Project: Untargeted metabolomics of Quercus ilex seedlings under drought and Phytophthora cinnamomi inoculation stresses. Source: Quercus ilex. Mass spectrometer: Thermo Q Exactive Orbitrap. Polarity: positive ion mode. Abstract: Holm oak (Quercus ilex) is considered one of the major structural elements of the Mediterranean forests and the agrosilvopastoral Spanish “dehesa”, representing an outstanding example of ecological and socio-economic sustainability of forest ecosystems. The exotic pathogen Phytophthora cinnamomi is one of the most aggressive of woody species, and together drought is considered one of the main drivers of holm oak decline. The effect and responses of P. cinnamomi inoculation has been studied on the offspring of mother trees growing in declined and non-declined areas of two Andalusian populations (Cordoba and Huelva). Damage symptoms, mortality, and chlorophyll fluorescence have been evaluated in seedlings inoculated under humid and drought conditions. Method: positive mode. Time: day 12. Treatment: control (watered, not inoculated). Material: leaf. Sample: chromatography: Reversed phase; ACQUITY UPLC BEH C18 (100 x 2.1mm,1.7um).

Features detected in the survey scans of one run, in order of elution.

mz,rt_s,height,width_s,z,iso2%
249.1456,307,1.4e6,3,-,-
153.0178,307,1.4e6,3,-,-
241.0677,307,1.4e6,5,-,-
523.1923,307,1.3e6,4,-,-
159.0649,307,1.2e6,7,-,-
221.1533,307,1.1e6,5,-,-
461.1625,307,1.1e6,2,-,-
263.0885,308,3.3e6,3,-,-
355.1721,308,2.4e6,4,-,-
479.1527,308,2.0e6,5,-,-
434.2013,308,1.2e6,4,-,-
205.1220,308,1.2e6,6,-,-
439.1569,308,1.1e6,7,-,-
441.1959,309,8.4e6,4,1,-
127.0751,309,3.8e6,5,-,-
335.1330,309,3.7e6,5,1,-
258.1331,309,3.7e6,3,-,-
131.0700,309,3.4e6,3,-,-
275.0433,309,2.8e6,3,-,-
545.1985,309,2.5e6,2,-,-
405.1744,309,1.9e6,4,-,-
236.1488,309,1.7e6,3,-,-
103.0751,309,1.3e6,75,-,-
207.1016,309,1.3e6,3,-,-
229.0468,309,1.2e6,3,-,-
286.1644,309,1.1e6,3,-,-
419.1693,310,5.8e6,3,-,-
765.2563,310,5.7e6,3,1,-
265.1066,310,3.7e6,4,-,-
240.0750,310,2.9e6,4,-,-
760.3011,310,2.3e6,2,-,-
486.2537,310,2.2e6,3,-,-
557.1831,310,2.0e6,3,-,-
205.0857,310,1.6e6,4,-,-
551.1863,310,1.5e6,3,-,-
375.1433,310,1.1e6,6,-,-
404.2272,311,4.0e6,4,-,-
267.1222,311,2.4e6,3,-,-
575.2088,311,2.3e6,3,-,-
570.2536,311,2.2e6,3,-,-
